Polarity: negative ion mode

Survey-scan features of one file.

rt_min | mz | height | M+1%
15.78 | 358.724 | 8.9e0 | -
15.80 | 144.929 | 7.0e1 | -
15.80 | 118.936 | 2.7e1 | -
15.80 | 705.509 | 1.3e1 | -
15.81 | 293.183 | 2.3e1 | -
15.81 | 1033.546 | 1.5e1 | -
15.81 | 160.924 | 1.3e1 | -
15.83 | 725.527 | 3.4e1 | -
15.83 | 381.282 | 2.7e1 | -
15.83 | 847.514 | 1.6e1 | -
15.83 | 1063.801 | 1.5e1 | -
15.84 | 684.519 | 3.3e1 | -
15.84 | 134.901 | 2.9e1 | -
15.84 | 887.707 | 2.6e1 | -
15.84 | 881.722 | 2.3e1 | -
15.84 | 183.859 | 1.9e1 | -
15.84 | 340.177 | 1.3e1 | -
15.85 | 355.159 | 6.8e1 | -
15.85 | 403.170 | 4.1e1 | -
15.85 | 485.293 | 3.4e1 | -
15.85 | 1133.846 | 3.3e1 | -
15.86 | 263.171 | 1.9e1 | -
15.86 | 427.177 | 1.7e1 | -
15.86 | 316.780 | 1.3e1 | -
15.86 | 358.161 | 1.3e1 | -
15.86 | 184.868 | 4.8e1 | -
15.86 | 442.168 | 1.8e1 | -
15.87 | 113.929 | 5.6e1 | -
15.87 | 1121.852 | 4.8e1 | -
15.87 | 572.444 | 3.9e1 | -
15.87 | 885.676 | 1.8e1 | -
15.87 | 396.267 | 1.7e1 | -
15.87 | 368.985 | 1.0e1 | -
15.88 | 201.862 | 5.3e1 | -
15.88 | 437.349 | 3.5e1 | -
15.88 | 759.617 | 2.3e1 | -
15.88 | 854.489 | 1.4e1 | -
15.89 | 198.868 | 3.3e1 | -
15.89 | 667.524 | 1.8e1 | -
15.89 | 1149.851 | 1.7e1 | -
15.89 | 284.796 | 1.6e1 | -
15.90 | 102.940 | 3.1e1 | -
15.90 | 197.864 | 2.4e1 | -
15.90 | 670.508 | 2.1e1 | -
15.90 | 712.502 | 1.6e1 | -
15.90 | 1034.755 | 1.0e1 | -
15.91 | 216.858 | 5.6e1 | -
15.91 | 1092.856 | 2.7e1 | -
15.91 | 573.444 | 2.6e1 | -
15.91 | 374.720 | 1.8e1 | -
15.91 | 1033.790 | 1.6e1 | -
15.91 | 1028.579 | 1.4e1 | -
15.91 | 1064.745 | 1.1e1 | -
15.91 | 395.262 | 4.2e1 | -
15.91 | 871.679 | 3.7e1 | 68
15.91 | 709.486 | 2.6e1 | -
15.91 | 439.332 | 1.2e1 | -
15.92 | 1031.533 | 5.0e1 | 82
15.92 | 853.491 | 2.0e1 | -
15.92 | 715.550 | 1.3e1 | -
15.93 | 669.508 | 3.9e1 | -
15.93 | 763.564 | 2.8e1 | -
15.94 | 684.498 | 3.3e1 | -
15.94 | 283.787 | 2.9e1 | -
15.94 | 1091.844 | 2.9e1 | -
15.95 | 201.862 | 6.0e1 | -
15.95 | 218.833 | 1.5e1 | -
15.95 | 1049.808 | 1.3e1 | -
15.96 | 184.869 | 4.4e1 | -
15.96 | 916.692 | 2.9e1 | 59
15.97 | 837.486 | 5.8e1 | -
15.97 | 479.371 | 5.0e1 | -
15.97 | 807.467 | 3.0e1 | -
15.97 | 711.507 | 2.5e1 | -
15.97 | 701.501 | 2.4e1 | -
15.97 | 134.898 | 3.3e1 | -
15.97 | 887.537 | 2.4e1 | -
15.97 | 234.824 | 1.0e1 | -
15.98 | 145.930 | 1.3e1 | -
15.98 | 668.532 | 1.1e1 | -
15.99 | 198.868 | 2.7e1 | -
15.99 | 1093.851 | 1.7e1 | -
16.00 | 325.187 | 3.0e1 | -
16.00 | 997.802 | 2.5e1 | -
16.00 | 999.826 | 2.4e1 | -
16.00 | 1149.865 | 2.0e1 | -
16.01 | 838.498 | 3.1e1 | -
16.01 | 499.378 | 1.9e1 | -
16.02 | 201.860 | 5.1e1 | -
16.02 | 184.866 | 5.0e1 | -
16.02 | 216.858 | 4.6e1 | -
16.02 | 925.241 | 3.2e1 | -
16.02 | 872.680 | 2.2e1 | -
16.02 | 930.727 | 1.3e1 | -
16.02 | 466.337 | 2.5e1 | -
16.02 | 1147.855 | 2.4e1 | -
16.02 | 628.451 | 2.3e1 | -
16.02 | 667.503 | 2.0e1 | -
16.02 | 725.547 | 1.6e1 | -
16.04 | 485.288 | 3.5e1 | -
16.04 | 1135.861 | 2.9e1 | -
16.04 | 883.688 | 1.8e1 | -
16.04 | 926.255 | 1.5e1 | -
16.05 | 871.662 | 3.1e1 | -
16.05 | 1063.785 | 1.7e1 | -
16.05 | 374.713 | 1.4e1 | -
16.05 | 136.893 | 1.4e1 | -
16.05 | 234.824 | 9.1e0 | -
16.06 | 114.937 | 3.9e1 | -
16.06 | 763.589 | 3.4e1 | -
16.06 | 263.165 | 2.8e1 | -
16.06 | 1103.849 | 1.2e1 | -
16.07 | 1133.845 | 4.5e1 | -
16.07 | 805.632 | 4.4e1 | 63
16.07 | 479.378 | 2.3e1 | -
16.07 | 839.491 | 1.6e1 | -
16.08 | 452.343 | 3.3e1 | -
16.08 | 1001.264 | 2.3e1 | -
16.08 | 183.864 | 2.2e1 | -
16.08 | 613.433 | 1.6e1 | -
16.08 | 424.385 | 5.1e1 | -
16.08 | 555.425 | 3.3e1 | -
16.08 | 573.436 | 2.9e1 | -
16.08 | 198.872 | 2.7e1 | -
16.08 | 522.339 | 2.7e1 | -
16.08 | 1064.770 | 2.2e1 | -
16.08 | 888.708 | 2.0e1 | -
16.08 | 202.861 | 1.9e1 | -
16.08 | 629.461 | 1.3e1 | -
16.09 | 915.692 | 4.4e1 | -
16.09 | 684.513 | 3.7e1 | -
16.09 | 789.553 | 2.2e1 | -
16.09 | 425.378 | 2.1e1 | -
16.09 | 733.495 | 1.3e1 | -
16.10 | 979.779 | 1.5e1 | -
16.11 | 764.587 | 1.8e1 | -
16.12 | 697.489 | 3.9e1 | -
16.12 | 965.810 | 2.6e1 | -
16.12 | 765.590 | 1.8e1 | -
16.12 | 1049.796 | 1.4e1 | -
16.12 | 145.928 | 1.1e1 | -
16.13 | 925.225 | 2.9e1 | -
16.13 | 102.938 | 2.6e1 | -
16.13 | 998.890 | 1.1e1 | -
16.13 | 915.670 | 4.4e1 | -
16.13 | 381.289 | 2.6e1 | -
16.13 | 929.674 | 2.1e1 | -
16.13 | 423.335 | 1.4e1 | -
16.14 | 685.495 | 6.0e1 | -
16.14 | 1092.854 | 3.6e1 | -
16.14 | 871.664 | 3.0e1 | -
16.14 | 118.934 | 2.1e1 | -
16.15 | 201.860 | 4.7e1 | -
16.15 | 136.897 | 1.8e1 | -
16.16 | 466.354 | 4.1e1 | -
16.16 | 713.194 | 3.2e1 | -
16.16 | 709.481 | 2.8e1 | -
16.16 | 965.824 | 2.5e1 | -
16.18 | 160.921 | 1.6e1 | -
16.18 | 980.797 | 1.5e1 | -
16.18 | 521.339 | 1.3e1 | -
16.18 | 629.445 | 1.0e1 | -
16.19 | 118.931 | 3.2e1 | -
16.19 | 1122.855 | 2.9e1 | -
16.19 | 293.186 | 2.5e1 | -
16.19 | 698.508 | 2.6e1 | -
16.19 | 699.491 | 2.2e1 | -
16.19 | 555.425 | 2.0e1 | -
16.20 | 479.354 | 3.5e1 | -
16.20 | 1161.843 | 2.9e1 | -
16.20 | 283.788 | 2.8e1 | -
16.20 | 1049.823 | 1.7e1 | -
16.21 | 1093.842 | 2.0e1 | -
16.22 | 201.862 | 6.5e1 | -
16.22 | 222.850 | 2.4e1 | -
16.22 | 833.630 | 1.6e1 | -
16.23 | 901.697 | 6.7e1 | -
16.23 | 184.870 | 6.3e1 | -
16.23 | 806.626 | 3.2e1 | -
16.23 | 136.899 | 1.8e1 | -
16.23 | 889.687 | 1.5e1 | -
16.24 | 174.866 | 1.2e1 | -
16.24 | 1147.869 | 3.8e1 | -
16.24 | 197.863 | 2.0e1 | -
16.24 | 507.357 | 1.8e1 | -
16.24 | 714.183 | 1.2e1 | -
16.25 | 202.861 | 2.0e1 | -
16.25 | 981.746 | 1.6e1 | -
16.26 | 395.275 | 4.7e1 | -
16.26 | 198.865 | 2.7e1 | -
16.26 | 293.190 | 2.1e1 | -
16.26 | 1049.801 | 2.0e1 | -
16.26 | 480.360 | 1.5e1 | -
16.27 | 966.801 | 2.9e1 | -
16.27 | 1137.845 | 2.0e1 | -
16.27 | 325.193 | 2.0e1 | -
16.27 | 283.793 | 1.7e1 | -
16.27 | 555.442 | 1.4e1 | -
16.28 | 466.349 | 3.8e1 | -
16.28 | 881.717 | 2.9e1 | -
16.28 | 293.185 | 2.6e1 | -
16.28 | 838.475 | 2.2e1 | -
16.28 | 183.862 | 2.0e1 | -
16.28 | 926.245 | 1.7e1 | -
16.28 | 961.609 | 1.0e1 | -
16.29 | 437.344 | 4.5e1 | -
16.29 | 760.566 | 3.6e1 | -
16.29 | 216.860 | 3.4e1 | -
16.29 | 882.732 | 2.7e1 | -
16.29 | 713.193 | 2.0e1 | -
16.29 | 886.690 | 1.8e1 | -
16.29 | 1034.779 | 1.7e1 | -
16.29 | 983.785 | 1.5e1 | -
16.29 | 185.872 | 1.3e1 | -
16.30 | 114.939 | 2.9e1 | -
16.30 | 102.935 | 2.0e1 | -
16.30 | 1136.893 | 1.6e1 | -
16.30 | 909.735 | 1.2e1 | -
16.30 | 805.630 | 4.5e1 | -
16.30 | 846.617 | 2.9e1 | -
16.30 | 1064.798 | 2.0e1 | -
16.31 | 714.554 | 4.5e1 | -
16.31 | 759.620 | 2.0e1 | -
16.32 | 453.341 | 6.0e1 | -
16.32 | 1108.861 | 3.4e1 | -
16.32 | 823.425 | 2.0e1 | -
16.33 | 697.508 | 4.7e1 | -
16.33 | 999.815 | 2.7e1 | -
16.33 | 886.672 | 2.0e1 | -
16.34 | 482.341 | 4.3e1 | -
16.34 | 709.471 | 1.8e1 | -
16.34 | 185.868 | 1.4e1 | -
16.35 | 887.685 | 6.1e1 | -
16.35 | 685.266 | 4.3e1 | -
16.35 | 763.580 | 3.1e1 | -
16.35 | 687.281 | 2.7e1 | -
16.35 | 102.938 | 2.0e1 | -
16.36 | 654.265 | 5.6e1 | -
16.36 | 635.255 | 3.8e1 | -
16.36 | 671.277 | 3.3e1 | -
16.36 | 198.869 | 2.0e1 | -
16.36 | 693.221 | 1.5e1 | -
16.37 | 636.265 | 4.9e1 | -
16.37 | 871.676 | 3.2e1 | -
16.37 | 1104.852 | 1.7e1 | -
16.37 | 222.847 | 1.7e1 | -
16.38 | 997.817 | 4.0e1 | -
16.38 | 959.610 | 3.2e1 | -
16.38 | 1093.836 | 3.1e1 | -
16.38 | 760.553 | 2.4e1 | -
16.38 | 1163.867 | 2.0e1 | -
16.38 | 803.582 | 2.0e1 | -
16.38 | 577.407 | 1.6e1 | -
16.39 | 846.634 | 2.9e1 | -
16.39 | 917.701 | 2.2e1 | -
16.39 | 1137.883 | 1.8e1 | -
16.39 | 873.645 | 1.6e1 | -
16.40 | 805.616 | 5.2e1 | 63
16.40 | 783.441 | 4.6e1 | -
16.40 | 698.501 | 2.9e1 | -
16.40 | 951.787 | 2.2e1 | -
16.40 | 701.518 | 1.6e1 | -
16.40 | 1123.867 | 1.4e1 | -
16.40 | 993.765 | 1.3e1 | -
16.40 | 907.568 | 3.0e1 | -
16.40 | 293.186 | 3.0e1 | -
16.40 | 979.779 | 3.0e1 | -
16.41 | 888.704 | 5.4e1 | -
16.41 | 881.504 | 2.8e1 | -
16.41 | 263.175 | 2.4e1 | -
16.41 | 670.504 | 2.3e1 | -
16.41 | 1117.849 | 1.7e1 | -
16.41 | 1035.798 | 1.7e1 | -
16.41 | 486.292 | 1.4e1 | -
16.42 | 1134.863 | 7.1e1 | -
16.42 | 1092.857 | 5.2e1 | -
16.42 | 1148.877 | 4.5e1 | -
16.42 | 198.866 | 2.4e1 | -
16.42 | 381.280 | 2.2e1 | -
16.42 | 883.715 | 2.1e1 | -
16.42 | 1152.855 | 1.5e1 | -
16.42 | 927.696 | 1.5e1 | -
16.43 | 184.867 | 3.7e1 | -
16.43 | 929.720 | 2.4e1 | -
16.43 | 773.458 | 1.7e1 | -
16.43 | 1198.826 | 1.6e1 | -
16.45 | 201.860 | 4.3e1 | -
16.45 | 871.665 | 3.8e1 | 71
16.45 | 134.898 | 3.6e1 | -
16.45 | 1000.815 | 2.7e1 | -
16.45 | 980.780 | 2.2e1 | -
16.45 | 885.675 | 2.0e1 | -
16.45 | 710.458 | 1.3e1 | -
16.46 | 925.240 | 3.2e1 | -
16.46 | 965.809 | 4.0e1 | -
16.46 | 1158.806 | 2.4e1 | -
16.46 | 1197.890 | 2.2e1 | -
16.46 | 1050.785 | 1.9e1 | -
16.47 | 740.349 | 5.1e1 | -
16.47 | 485.291 | 2.9e1 | -
16.47 | 136.895 | 1.6e1 | -
16.48 | 113.930 | 6.5e1 | -
16.48 | 201.865 | 4.4e1 | -
16.48 | 669.517 | 4.3e1 | -
16.48 | 1143.813 | 2.2e1 | -
16.48 | 642.461 | 1.5e1 | -
16.49 | 114.938 | 3.6e1 | -
16.49 | 832.643 | 3.4e1 | -
16.49 | 916.683 | 3.2e1 | -
16.49 | 1123.837 | 3.1e1 | -
16.49 | 1064.784 | 2.8e1 | -
16.50 | 1033.787 | 2.3e1 | -
16.50 | 1145.843 | 2.1e1 | -
16.51 | 873.668 | 1.9e1 | -
16.51 | 681.534 | 1.4e1 | -
16.51 | 482.342 | 2.1e1 | -
16.51 | 628.452 | 2.0e1 | -
16.51 | 992.721 | 1.6e1 | -
16.51 | 1142.833 | 1.5e1 | -
16.51 | 1144.830 | 1.4e1 | -
16.52 | 997.792 | 4.8e1 | -
16.52 | 627.434 | 3.7e1 | -
16.52 | 966.797 | 2.9e1 | -
16.52 | 1141.814 | 2.1e1 | -
16.53 | 641.452 | 4.0e1 | -
16.53 | 655.515 | 3.9e1 | -
16.53 | 466.347 | 3.5e1 | -
16.53 | 763.588 | 3.0e1 | -
16.54 | 951.770 | 3.0e1 | -
16.54 | 889.720 | 2.8e1 | -
16.54 | 806.635 | 2.7e1 | -
16.54 | 705.478 | 2.3e1 | -
16.54 | 524.351 | 1.8e1 | -
16.54 | 1087.814 | 1.3e1 | -
16.55 | 1122.865 | 5.9e1 | -
16.55 | 885.697 | 2.4e1 | -
16.56 | 997.807 | 6.2e1 | -
16.56 | 712.526 | 3.8e1 | -
16.56 | 1167.859 | 2.4e1 | -
16.56 | 917.679 | 1.9e1 | -
16.56 | 1169.817 | 1.8e1 | -
16.56 | 691.528 | 1.8e1 | -
16.56 | 713.176 | 1.7e1 | -
16.56 | 1152.844 | 1.5e1 | -
16.56 | 182.988 | 1.0e1 | -
16.57 | 1158.783 | 2.6e1 | -
16.57 | 817.624 | 2.2e1 | -
16.57 | 695.509 | 1.6e1 | -
16.57 | 740.353 | 6.5e1 | -
16.58 | 904.709 | 3.7e1 | -
16.58 | 571.983 | 1.8e1 | -
16.58 | 1013.786 | 1.6e1 | -
16.59 | 670.513 | 3.7e1 | -
16.59 | 697.507 | 3.6e1 | -
16.59 | 1064.805 | 3.0e1 | -
16.59 | 1104.848 | 2.8e1 | -
16.59 | 959.594 | 2.6e1 | -
16.59 | 925.229 | 2.3e1 | -
16.59 | 102.936 | 2.3e1 | -
16.60 | 846.624 | 6.1e1 | -
16.60 | 998.804 | 4.7e1 | -
16.60 | 1090.848 | 3.4e1 | -
16.60 | 1142.815 | 2.5e1 | -
16.60 | 576.430 | 2.2e1 | -
16.60 | 1195.898 | 1.9e1 | -
16.61 | 1149.874 | 6.0e1 | -
16.61 | 1077.811 | 3.2e1 | -
16.61 | 929.707 | 3.0e1 | -
16.61 | 698.490 | 2.9e1 | -
16.62 | 1000.801 | 4.1e1 | -
16.62 | 1049.799 | 3.8e1 | -
16.62 | 201.862 | 3.5e1 | -
16.62 | 1226.931 | 2.0e1 | -
16.62 | 763.570 | 3.6e1 | -
16.62 | 1047.782 | 2.7e1 | -
16.62 | 819.603 | 2.2e1 | -
16.62 | 952.771 | 2.2e1 | -
16.62 | 1052.779 | 1.5e1 | -
16.63 | 134.898 | 3.8e1 | -
16.63 | 847.632 | 2.7e1 | -
16.63 | 886.661 | 2.0e1 | -
16.63 | 136.897 | 1.3e1 | -
16.64 | 997.811 | 7.2e1 | -
16.64 | 979.783 | 4.8e1 | 64
16.64 | 1033.762 | 4.4e1 | -
16.64 | 222.842 | 2.0e1 | -
16.64 | 1087.881 | 1.7e1 | -
16.65 | 889.695 | 7.1e1 | -
16.65 | 831.637 | 5.0e1 | -
16.65 | 263.168 | 1.6e1 | -
16.65 | 160.917 | 1.2e1 | -
16.66 | 832.630 | 4.2e1 | -
16.66 | 806.631 | 3.7e1 | -
16.66 | 125.929 | 2.5e1 | -
16.66 | 1267.899 | 1.9e1 | -
16.67 | 1093.848 | 4.9e1 | 39
16.67 | 699.518 | 3.4e1 | -
16.67 | 1050.805 | 3.0e1 | -
16.67 | 1079.820 | 2.4e1 | -
16.67 | 136.895 | 1.8e1 | -
